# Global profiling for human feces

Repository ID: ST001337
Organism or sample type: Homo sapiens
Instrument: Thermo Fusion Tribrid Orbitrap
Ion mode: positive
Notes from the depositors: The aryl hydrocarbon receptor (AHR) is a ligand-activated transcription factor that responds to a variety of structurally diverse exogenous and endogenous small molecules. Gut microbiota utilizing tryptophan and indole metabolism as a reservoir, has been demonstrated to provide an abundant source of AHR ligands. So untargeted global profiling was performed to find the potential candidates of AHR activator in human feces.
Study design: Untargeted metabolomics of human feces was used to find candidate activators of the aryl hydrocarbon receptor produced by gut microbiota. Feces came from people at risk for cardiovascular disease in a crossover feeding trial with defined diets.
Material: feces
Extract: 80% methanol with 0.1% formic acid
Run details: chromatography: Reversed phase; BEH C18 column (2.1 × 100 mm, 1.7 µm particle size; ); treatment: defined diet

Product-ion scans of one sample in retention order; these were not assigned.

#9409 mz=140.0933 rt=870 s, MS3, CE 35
|M/Z|INTENSITY|
|:-:|:-:|
|50.1399|75|
|51.0452|72|
|51.2966|81|
|52.8663|71|
|53.4551|74|
|53.8073|76|
|61.5315|72|
|62.5404|71|
|62.7201|84|
|65.3843|73|
|65.5399|74|
|74.9255|72|
|78.6754|74|
|83.2799|72|
|88.3232|77|
|93.8228|74|
|95.7603|100|
|140.0944|82|

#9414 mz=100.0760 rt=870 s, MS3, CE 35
|M/Z|INTENSITY|
|:-:|:-:|
|56.0499|47|
|59.3178|16|
|100.0763|100|

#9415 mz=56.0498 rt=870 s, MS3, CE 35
|M/Z|INTENSITY|
|:-:|:-:|
|50.1060|54|
|52.0238|60|
|52.3315|52|
|53.1845|51|
|56.0504|100|

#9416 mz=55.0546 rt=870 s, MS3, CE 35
|M/Z|INTENSITY|
|:-:|:-:|
|51.0815|100|
|52.2511|93|

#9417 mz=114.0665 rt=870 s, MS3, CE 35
|M/Z|INTENSITY|
|:-:|:-:|
|53.4170|78|
|53.7662|69|
|55.0262|80|
|57.3923|72|
|59.2051|75|
|63.3131|87|
|67.3754|81|
|67.6023|68|
|68.3713|100|
|71.0005|72|
|73.9670|71|
|76.1887|69|
|84.0309|85|
|84.8866|70|
|92.8342|75|
|95.0276|68|
|102.7706|73|
|103.8548|75|

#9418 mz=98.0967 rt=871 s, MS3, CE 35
|M/Z|INTENSITY|
|:-:|:-:|
|52.4582|36|
|70.0658|58|
|75.7344|39|
|98.0966|100|

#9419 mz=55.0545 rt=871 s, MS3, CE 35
|M/Z|INTENSITY|
|:-:|:-:|
|50.7619|73|
|51.2421|73|
|51.9865|94|
|52.2116|72|
|52.3739|100|

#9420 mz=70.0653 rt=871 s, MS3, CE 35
|M/Z|INTENSITY|
|:-:|:-:|
|50.2151|72|
|51.8251|88|
|54.0693|91|
|55.2512|76|
|55.4077|74|
|55.5332|73|
|59.7701|100|
|60.3869|74|
|61.8429|74|
|62.7147|80|
|64.3810|92|
|65.9712|72|

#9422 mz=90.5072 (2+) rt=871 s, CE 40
|M/Z|INTENSITY|
|:-:|:-:|
|50.0473|9|
|51.6360|10|
|54.9383|11|
|56.9651|24|
|57.9350|100|
|70.0656|11|
|72.0810|65|
|82.6061|10|
|97.0099|30|
|115.9641|59|
|116.9722|42|
|133.9748|22|
|134.4356|10|
|134.5164|11|
|144.6562|11|
|178.2830|15|

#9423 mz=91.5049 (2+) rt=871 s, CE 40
|M/Z|INTENSITY|
|:-:|:-:|
|59.9305|100|
|61.0562|25|
|67.0773|30|
|75.2424|28|
|75.7196|25|
|82.2317|24|
|117.9599|79|
|151.8972|32|
|164.0165|25|
|173.2118|29|
|178.2781|51|

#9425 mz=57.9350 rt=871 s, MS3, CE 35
|M/Z|INTENSITY|
|:-:|:-:|
|50.0526|67|
|50.1984|88|
|51.1685|95|
|51.1764|86|
|51.4258|97|
|51.5643|75|
|52.3432|71|
|53.7686|100|
|53.8196|72|
|55.3269|83|
|55.4520|66|
|55.7275|91|

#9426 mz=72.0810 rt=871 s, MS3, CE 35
|M/Z|INTENSITY|
|:-:|:-:|
|65.4510|100|

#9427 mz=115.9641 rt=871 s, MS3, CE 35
|M/Z|INTENSITY|
|:-:|:-:|
|61.2328|77|
|74.9383|100|

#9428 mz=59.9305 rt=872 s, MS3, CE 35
|M/Z|INTENSITY|
|:-:|:-:|
|55.0919|100|

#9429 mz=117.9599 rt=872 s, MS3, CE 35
|M/Z|INTENSITY|
|:-:|:-:|
|70.1820|100|

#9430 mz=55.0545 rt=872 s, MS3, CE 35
|M/Z|INTENSITY|
|:-:|:-:|
|50.0275|84|
|52.1788|95|
|52.6864|94|
|53.1399|100|

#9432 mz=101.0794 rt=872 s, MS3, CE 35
|M/Z|INTENSITY|
|:-:|:-:|
|54.3655|86|
|54.4922|100|
|83.8523|93|

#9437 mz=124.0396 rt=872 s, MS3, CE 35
|M/Z|INTENSITY|
|:-:|:-:|
|78.0341|28|
|80.0497|55|
|83.0604|16|
|94.0056|13|
|96.0440|11|
|124.0393|100|

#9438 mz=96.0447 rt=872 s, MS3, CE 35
|M/Z|INTENSITY|
|:-:|:-:|
|54.0219|8|
|71.5435|9|
|78.0337|20|
|96.0446|100|

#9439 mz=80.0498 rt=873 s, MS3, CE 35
|M/Z|INTENSITY|
|:-:|:-:|
|51.1327|4|
|53.0389|16|
|78.0333|4|
|78.3287|4|
|80.0497|100|

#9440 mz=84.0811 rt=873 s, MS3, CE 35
|M/Z|INTENSITY|
|:-:|:-:|
|54.1493|4|
|55.0548|10|
|56.0497|57|
|63.8239|4|
|82.0654|6|
|84.0809|100|

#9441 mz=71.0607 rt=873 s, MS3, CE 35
|M/Z|INTENSITY|
|:-:|:-:|
|51.7606|47|
|55.0293|53|
|56.0372|54|
|59.1493|44|
|71.0607|100|

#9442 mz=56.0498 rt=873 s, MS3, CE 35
|M/Z|INTENSITY|
|:-:|:-:|
|50.0399|95|
|51.5023|95|
|52.7172|100|
|53.0630|81|

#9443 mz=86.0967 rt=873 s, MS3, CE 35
|M/Z|INTENSITY|
|:-:|:-:|
|53.1418|94|
|60.3824|99|
|69.2099|100|

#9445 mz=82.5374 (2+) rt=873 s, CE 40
|M/Z|INTENSITY|
|:-:|:-:|
|82.0653|100|

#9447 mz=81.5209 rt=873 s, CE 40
|M/Z|INTENSITY|
|:-:|:-:|
|53.0389|21|
|56.9651|100|
|79.0544|13|

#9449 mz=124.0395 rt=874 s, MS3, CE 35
|M/Z|INTENSITY|
|:-:|:-:|
|65.4126|10|
|78.0341|25|
|80.0494|51|
|83.0606|13|
|124.0391|100|

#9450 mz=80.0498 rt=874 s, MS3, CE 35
|M/Z|INTENSITY|
|:-:|:-:|
|53.0390|16|
|80.0497|100|

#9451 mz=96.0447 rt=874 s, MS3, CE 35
|M/Z|INTENSITY|
|:-:|:-:|
|67.5229|9|
|78.0342|20|
|96.0446|100|

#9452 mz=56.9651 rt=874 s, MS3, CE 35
|M/Z|INTENSITY|
|:-:|:-:|
|54.1029|76|
|56.9653|100|

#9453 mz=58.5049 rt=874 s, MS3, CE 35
|M/Z|INTENSITY|
|:-:|:-:|
|50.8674|100|

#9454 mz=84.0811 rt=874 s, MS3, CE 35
|M/Z|INTENSITY|
|:-:|:-:|
|51.1806|84|
|53.8510|75|
|54.3636|77|
|55.9557|77|
|56.1763|100|
|58.5417|96|
|58.7476|81|
|59.2850|75|
|65.4684|98|
|65.8492|86|
|65.8985|90|
|67.6324|82|
|69.4119|87|
|69.8277|100|
|72.0364|88|
|73.3070|93|
|73.9513|99|
|78.6154|88|

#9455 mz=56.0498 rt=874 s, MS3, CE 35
|M/Z|INTENSITY|
|:-:|:-:|
|52.1149|80|
|52.6092|82|
|52.9571|93|
|54.3924|100|

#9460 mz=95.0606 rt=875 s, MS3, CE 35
|M/Z|INTENSITY|
|:-:|:-:|
|54.0341|19|
|54.1955|10|
|68.0495|18|
|95.0607|100|

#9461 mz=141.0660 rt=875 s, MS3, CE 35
|M/Z|INTENSITY|
|:-:|:-:|
|57.6805|69|
|64.4146|84|
|69.5124|76|
|95.0614|100|
|141.0646|97|

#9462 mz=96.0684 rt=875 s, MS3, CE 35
|M/Z|INTENSITY|
|:-:|:-:|
|54.0344|87|
|65.9759|33|
|68.0500|100|
|94.0576|38|

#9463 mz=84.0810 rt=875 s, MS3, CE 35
|M/Z|INTENSITY|
|:-:|:-:|
|55.0544|10|
|56.0498|65|
|84.0809|100|

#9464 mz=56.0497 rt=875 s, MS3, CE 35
|M/Z|INTENSITY|
|:-:|:-:|
|53.7146|100|

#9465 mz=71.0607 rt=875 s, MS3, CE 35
|M/Z|INTENSITY|
|:-:|:-:|
|56.0371|70|
|71.0604|100|

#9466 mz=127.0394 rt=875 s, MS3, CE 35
|M/Z|INTENSITY|
|:-:|:-:|
|52.9432|25|
|53.8159|26|
|58.1233|20|
|58.6157|21|
|59.9511|20|
|63.1184|19|
|64.6103|22|
|66.8024|25|
|70.3706|21|
|74.3614|20|
|83.4342|21|
|83.9463|21|
|89.4188|19|
|97.0947|20|
|102.0929|20|
|116.5050|19|
|122.5017|22|
|127.0395|100|

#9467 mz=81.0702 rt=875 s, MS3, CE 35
|M/Z|INTENSITY|
|:-:|:-:|
|50.0330|78|
|53.0843|88|
|54.8525|67|
|57.6503|100|
|59.5606|75|
|60.0799|82|
|61.3332|90|
|61.3795|80|
|62.7934|77|
|63.0170|84|
|63.6852|76|
|67.1878|75|
|69.0951|91|
|71.5950|73|
|79.0552|86|

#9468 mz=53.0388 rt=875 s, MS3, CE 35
|M/Z|INTENSITY|
|:-:|:-:|
|51.4852|100|

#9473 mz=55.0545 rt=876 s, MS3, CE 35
|M/Z|INTENSITY|
|:-:|:-:|
|51.2664|100|

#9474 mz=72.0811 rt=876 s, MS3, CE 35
|M/Z|INTENSITY|
|:-:|:-:|
|50.5918|25|
|55.0546|36|
|57.0577|39|
|72.0811|100|

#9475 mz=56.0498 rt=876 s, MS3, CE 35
|M/Z|INTENSITY|
|:-:|:-:|
|50.7525|77|
|56.0494|100|

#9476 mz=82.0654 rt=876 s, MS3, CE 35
|M/Z|INTENSITY|
|:-:|:-:|
|50.9795|35|
|51.6223|31|
|52.5907|33|
|52.6753|36|
|55.0545|100|
|55.0901|35|
|56.5645|34|
|56.9723|33|
|58.2053|31|
|58.6557|32|
|59.6538|33|
|61.0198|37|
|61.9424|32|
|66.7198|30|
|67.3726|33|
|73.6407|37|
|76.4922|33|

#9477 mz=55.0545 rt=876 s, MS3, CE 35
|M/Z|INTENSITY|
|:-:|:-:|
|50.3387|100|
|51.8362|97|

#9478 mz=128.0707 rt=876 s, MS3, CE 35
|M/Z|INTENSITY|
|:-:|:-:|
|79.1890|91|
|88.3942|92|
|94.6856|100|

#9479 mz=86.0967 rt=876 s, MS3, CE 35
|M/Z|INTENSITY|
|:-:|:-:|
|51.5172|88|
|78.9960|100|

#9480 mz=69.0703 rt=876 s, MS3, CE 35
|M/Z|INTENSITY|
|:-:|:-:|
|50.5976|73|
|54.1149|72|
|56.5922|100|
|58.3372|70|
|59.6112|80|
|60.7639|75|
|61.8927|89|
|64.7201|79|

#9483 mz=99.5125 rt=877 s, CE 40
|M/Z|INTENSITY|
|:-:|:-:|
|56.0498|100|
|60.0445|63|
|89.1090|66|

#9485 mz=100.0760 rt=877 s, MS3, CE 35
|M/Z|INTENSITY|
|:-:|:-:|
|56.0501|37|
|95.8615|18|
|100.0761|100|

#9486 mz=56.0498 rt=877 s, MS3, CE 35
|M/Z|INTENSITY|
|:-:|:-:|
|50.5143|66|
|50.7867|70|
|51.3508|81|
|51.4276|75|
|52.2239|74|
|52.2571|100|
|52.7896|82|
|52.8990|68|
|53.6070|94|
|53.6696|76|
|56.0498|87|

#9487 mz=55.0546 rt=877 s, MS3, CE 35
|M/Z|INTENSITY|
|:-:|:-:|
|51.2201|75|
|52.9142|100|
|53.2574|84|
|53.4941|95|

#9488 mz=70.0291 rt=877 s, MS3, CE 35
|M/Z|INTENSITY|
|:-:|:-:|
|51.4941|63|
|51.8996|60|
|52.7833|68|
|52.8716|65|
|54.3682|59|
|55.7539|61|
|55.9946|63|
|57.4504|70|
|57.5813|72|
|59.3908|62|
|59.5392|67|
|60.2243|59|
|61.4384|61|
|65.6179|65|
|66.0748|65|
|66.4840|65|
|66.9063|62|
|70.0293|100|

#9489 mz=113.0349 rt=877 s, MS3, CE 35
|M/Z|INTENSITY|
|:-:|:-:|
|58.7180|73|
|59.4062|68|
|61.7081|83|
|62.6099|72|
|63.0665|70|
|63.4161|71|
|63.4252|72|
|63.7020|71|
|70.3675|70|
|77.1608|77|
|78.2993|69|
|79.8837|75|
|80.4605|86|
|86.3111|69|
|89.1632|68|
|93.8969|74|
|97.4784|77|
|108.2326|100|

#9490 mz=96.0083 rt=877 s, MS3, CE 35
|M/Z|INTENSITY|
|:-:|:-:|
|91.9704|100|

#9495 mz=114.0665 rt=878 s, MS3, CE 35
|M/Z|INTENSITY|
|:-:|:-:|
|50.2248|90|
|51.5807|83|
|53.9713|78|
|54.1239|79|
|58.3759|77|
|64.7967|77|
|65.6128|92|
|66.2922|77|
|69.8785|84|
|70.4326|78|
|75.3381|79|
|76.0515|80|
|78.3585|84|
|87.8619|100|
|96.7911|88|
|103.3188|80|
|111.1167|78|
|111.9480|84|

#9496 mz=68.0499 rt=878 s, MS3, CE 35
|M/Z|INTENSITY|
|:-:|:-:|
|50.1740|89|
|50.8567|71|
|51.4038|71|
|51.4537|97|
|51.9981|89|
|52.7004|89|
|53.6777|86|
|53.9607|72|
|54.8237|81|
|55.8426|70|
|56.9305|81|
|61.0558|71|
|61.8173|100|
|65.3297|75|
|65.5514|73|

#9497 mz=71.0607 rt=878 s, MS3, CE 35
|M/Z|INTENSITY|
|:-:|:-:|
|56.0377|67|
|71.0605|100|
